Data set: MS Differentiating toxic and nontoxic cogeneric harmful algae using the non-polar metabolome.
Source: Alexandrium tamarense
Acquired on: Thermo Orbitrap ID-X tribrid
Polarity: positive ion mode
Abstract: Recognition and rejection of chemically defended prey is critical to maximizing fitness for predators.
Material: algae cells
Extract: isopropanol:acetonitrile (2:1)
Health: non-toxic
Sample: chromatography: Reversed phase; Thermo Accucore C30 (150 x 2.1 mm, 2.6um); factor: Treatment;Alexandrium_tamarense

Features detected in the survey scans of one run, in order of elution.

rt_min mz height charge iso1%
9.10 1072.948 5.4e5 1 74
9.11 1036.927 9.2e5 1 82
9.13 1197.983 7.6e5 - -
9.13 1096.948 7.5e5 1 81
9.13 1177.935 5.7e5 1 82
9.13 1046.932 5.2e5 1 62
9.14 1172.979 1.6e6 1 81
9.14 782.760 1.4e6 1 55
9.15 787.715 5.5e5 1 55
9.15 852.838 3.9e5 1 75
9.16 1183.057 4.9e5 1 73
9.17 1098.964 1.9e6 1 80
9.17 1153.935 1.2e6 1 80
9.17 1004.864 1.1e6 1 75
9.17 1103.919 8.4e5 1 84
9.17 1169.042 5.7e5 1 99
9.18 1148.979 3.1e6 1 83
9.18 1219.058 6.9e5 1 98
9.18 1233.073 6.1e5 1 69
9.19 393.298 4.0e5 1 31
9.20 834.791 4.6e5 1 73
9.21 1054.880 4.8e5 1 88
9.21 1193.042 4.0e5 - -
9.22 226.951 3.9e5 - -
9.24 1495.297 1.2e6 1 119
9.24 1222.995 1.1e6 1 83
9.24 761.621 5.5e5 1 64
9.24 1500.253 5.4e5 1 107
9.28 1201.010 5.1e5 1 77
9.28 1405.251 3.9e5 1 103
9.29 962.911 3.0e6 1 74
9.29 928.833 9.7e5 1 73
9.29 906.849 4.3e5 1 71
9.29 1129.934 3.3e5 - -
9.30 1174.995 1.2e6 1 82
9.30 1124.978 1.0e6 - -
9.30 910.822 6.4e5 1 75
9.30 1179.950 3.4e5 1 106
9.30 778.765 3.2e5 1 53
9.31 1030.880 2.6e6 1 68
9.31 1080.896 1.0e6 1 78
9.31 922.880 7.1e5 1 50
9.31 857.757 5.7e5 1 62
9.31 936.896 4.2e5 1 75
9.32 1073.951 3.8e5 - -
9.33 1006.895 2.7e6 1 73
9.33 794.681 2.5e6 1 63
9.33 1053.903 6.7e5 1 72
9.33 1076.972 5.5e5 1 59
9.33 1355.234 3.6e5 1 116
9.33 1079.919 3.4e5 1 79
9.34 1048.948 2.0e6 1 77
9.34 706.650 7.1e5 1 57
9.34 1119.026 5.2e5 1 84
9.34 988.927 4.9e5 1 58
9.34 472.436 4.3e5 1 34
9.34 1133.042 4.2e5 1 75
9.35 1395.265 7.0e5 1 110
9.35 974.911 5.6e5 1 83
9.35 1127.919 5.5e5 1 73
9.35 909.788 5.3e5 1 64
9.36 1184.958 6.9e5 1 79
9.36 1194.045 3.2e5 - -
9.37 1122.964 2.1e6 1 86
9.37 1020.875 3.6e5 1 81
9.38 1105.935 7.0e5 1 74
9.39 1100.979 2.8e6 1 77
9.39 1171.058 6.3e5 1 77
9.39 1185.073 4.7e5 1 87
9.39 1155.950 4.1e5 1 74
9.40 1150.995 1.9e6 1 81
9.41 1072.948 1.6e6 1 65
9.42 1124.979 2.3e6 1 82
9.42 1203.026 9.0e5 1 88
9.42 1131.950 6.5e5 1 92
9.42 1129.934 4.3e5 1 88
9.42 1195.057 4.0e5 1 80
9.42 372.319 3.2e5 - -
9.42 1143.026 3.2e5 1 94
9.43 1181.966 1.2e6 1 81
9.43 836.807 9.5e5 1 51
9.43 1247.089 7.8e5 1 111
9.43 954.849 7.4e5 1 62
9.43 1261.105 7.2e5 1 85
9.43 1006.880 7.0e5 1 68
9.43 1050.943 6.8e5 1 66
9.43 935.804 6.6e5 1 68
9.43 1197.073 5.7e5 1 86
9.43 1211.088 4.7e5 1 99
9.43 985.820 4.7e5 1 84
9.43 1064.958 4.3e5 1 95
9.43 459.424 3.3e5 1 12
9.44 1000.927 1.1e6 1 74
9.44 1014.943 7.0e5 1 75
9.44 880.870 6.7e5 1 70
9.44 890.854 3.5e5 1 46
9.45 1032.896 1.9e6 1 76
9.45 815.747 6.8e5 1 49
9.45 1303.058 6.0e5 1 95
9.45 894.885 5.5e5 1 72
9.45 1253.042 4.6e5 1 91
9.45 864.838 3.7e5 1 69
9.49 956.864 1.6e6 1 65
9.49 1050.964 3.2e5 1 54
9.50 1102.995 3.0e6 1 78
9.50 976.927 1.5e6 1 80
9.50 911.804 8.6e5 1 65
9.50 1173.073 5.7e5 1 81
9.50 1187.089 4.7e5 1 83
9.50 1022.932 3.7e5 1 50
9.51 880.833 3.1e6 1 55
9.51 806.796 1.8e6 1 51
9.51 990.942 1.1e6 1 75
9.51 1147.057 9.5e5 1 77
9.51 1161.073 8.7e5 1 64
9.51 1081.935 8.2e5 1 73
9.51 1107.950 5.1e5 1 91
9.51 950.911 4.6e5 1 63
9.53 1319.234 1.4e6 1 84
9.53 1359.266 7.4e5 1 79
9.53 464.373 5.2e5 1 36
9.54 932.864 2.5e6 1 64
9.54 1129.010 2.2e6 1 87
9.54 770.681 8.6e5 1 51
9.54 700.628 4.2e5 1 38
9.54 1133.966 3.9e5 1 79
9.54 1199.089 3.8e5 1 97
9.54 896.771 3.3e5 - -
9.54 1307.235 3.2e5 1 107
9.55 1179.026 1.8e6 1 84
9.55 1293.219 1.2e6 1 103
9.55 1333.250 3.4e5 1 105
9.56 1100.979 2.2e6 1 84
9.56 836.728 1.5e6 1 62
9.56 1151.998 1.2e6 1 34
9.56 369.352 6.7e5 1 33
9.56 1171.057 4.5e5 1 80
9.56 1205.041 3.5e5 1 81
9.56 1105.934 3.3e5 1 74
9.56 1185.073 3.2e5 1 96
9.57 1267.203 9.4e5 1 102
9.57 1034.911 1.9e6 1 72
9.57 458.420 8.8e5 - -
9.58 1078.974 1.4e6 1 84
9.58 1028.958 1.3e6 1 74
9.58 1092.989 1.1e6 1 73
9.58 1042.974 1.1e6 1 58
9.58 1013.851 8.5e5 1 84
9.58 963.835 6.3e5 1 79
9.60 279.159 1.1e6 - -
9.60 838.822 5.1e5 1 56
9.61 338.342 7.8e5 1 27
9.63 1105.010 2.6e6 1 72
9.63 1131.026 2.4e6 1 73
9.63 1175.089 6.4e5 1 81
9.63 1201.104 5.8e5 1 75
9.63 1189.104 4.7e5 1 90
9.63 1109.966 4.6e5 1 67
9.63 1135.981 4.0e5 1 77
9.63 1215.120 3.8e5 1 83
9.64 886.838 3.7e5 1 69
9.66 1004.958 7.2e5 1 71
9.66 1018.974 5.7e5 1 69
9.66 939.835 3.3e5 1 84
9.67 908.864 2.0e6 1 65
9.67 978.942 3.1e5 1 71
9.68 1241.021 3.4e5 1 95
9.69 960.895 3.0e6 1 63
9.69 1030.974 3.8e5 1 76
9.69 1044.989 3.3e5 1 74
9.74 480.396 4.6e5 - -
9.74 892.812 3.2e5 1 71
9.75 1133.042 7.3e5 1 78
9.75 1334.270 3.2e5 1 81
9.76 448.327 5.5e5 - -
9.81 1032.989 7.4e5 1 73
9.81 1047.005 5.8e5 1 66
9.81 936.896 5.5e5 1 65
9.81 967.866 4.4e5 1 68
9.86 894.828 3.2e5 1 73
9.92 920.843 3.3e5 1 59
9.98 226.951 3.2e5 - -
10.00 822.755 2.9e6 1 60
10.00 848.771 2.8e6 1 57
10.00 876.802 2.8e6 - -
10.00 894.755 2.7e6 - -
10.00 868.740 2.5e6 - -
10.00 850.786 2.3e6 1 62
10.00 896.771 2.2e6 1 67
10.00 918.755 1.3e6 - -
10.00 794.724 1.2e6 - -
10.00 750.559 1.2e6 1 53
10.00 818.724 1.1e6 - -
10.00 764.575 1.1e6 1 52
10.00 844.740 7.7e5 - -
10.00 700.628 7.7e5 1 40
10.00 699.596 7.2e5 1 49
10.00 658.541 5.0e5 1 49
10.00 786.701 4.7e5 1 51
10.00 800.717 3.7e5 1 47
10.00 790.693 3.5e5 - -
10.00 680.480 3.2e5 1 47
10.15 848.771 4.8e5 - -
10.15 700.627 4.6e5 1 36
10.15 922.786 4.6e5 1 70
10.15 822.755 4.5e5 1 62
10.15 868.739 3.9e5 1 67
10.15 850.786 3.9e5 1 82
10.15 896.770 3.7e5 1 60
10.15 876.802 3.3e5 1 73
10.15 918.755 3.2e5 - -
10.15 894.755 3.1e5 - -
10.18 1301.166 3.5e5 1 98
10.41 473.431 4.1e5 - -
10.82 479.392 2.9e6 - -
10.85 205.086 3.2e5 - -
11.36 414.270 9.0e5 - -
11.70 800.604 1.3e6 1 54
11.70 814.619 7.3e5 1 56
11.71 429.240 4.0e5 - -
11.72 301.141 1.5e6 - -
11.72 393.297 5.5e5 - -
11.74 800.604 1.8e6 1 50
11.74 814.619 1.6e6 1 52
11.74 922.786 6.7e5 1 63
11.74 772.572 5.9e5 1 51
11.74 822.755 5.4e5 1 51
11.74 786.588 5.3e5 1 43
11.74 876.802 5.3e5 1 60
11.74 848.770 5.1e5 1 55
11.74 896.770 4.8e5 1 64
11.74 868.739 4.6e5 1 73
11.74 872.604 4.4e5 - -
11.74 894.755 4.1e5 1 60
11.74 886.619 4.1e5 - -
11.74 850.786 4.0e5 1 70
11.74 968.770 3.8e5 1 66
11.75 702.864 1.2e6 1 11
11.75 634.876 1.1e6 1 9
11.75 1042.801 6.2e5 1 19
11.75 1246.763 3.2e5 1 26
11.76 226.951 2.0e6 1 4
11.76 430.914 1.7e6 1 8
11.76 498.901 1.3e6 1 8
11.76 566.889 1.2e6 1 9
11.76 770.851 9.7e5 1 14
11.76 362.926 8.5e5 - -
11.76 838.838 8.4e5 1 19
11.76 906.826 7.7e5 1 19
11.76 974.813 5.9e5 1 16
11.76 158.964 4.8e5 - -
11.76 1110.788 4.4e5 1 22
11.76 1178.775 3.5e5 1 27
11.87 800.604 1.6e6 1 51
11.87 814.619 7.4e5 1 51
11.87 772.572 5.9e5 1 48
11.87 872.604 3.7e5 1 59
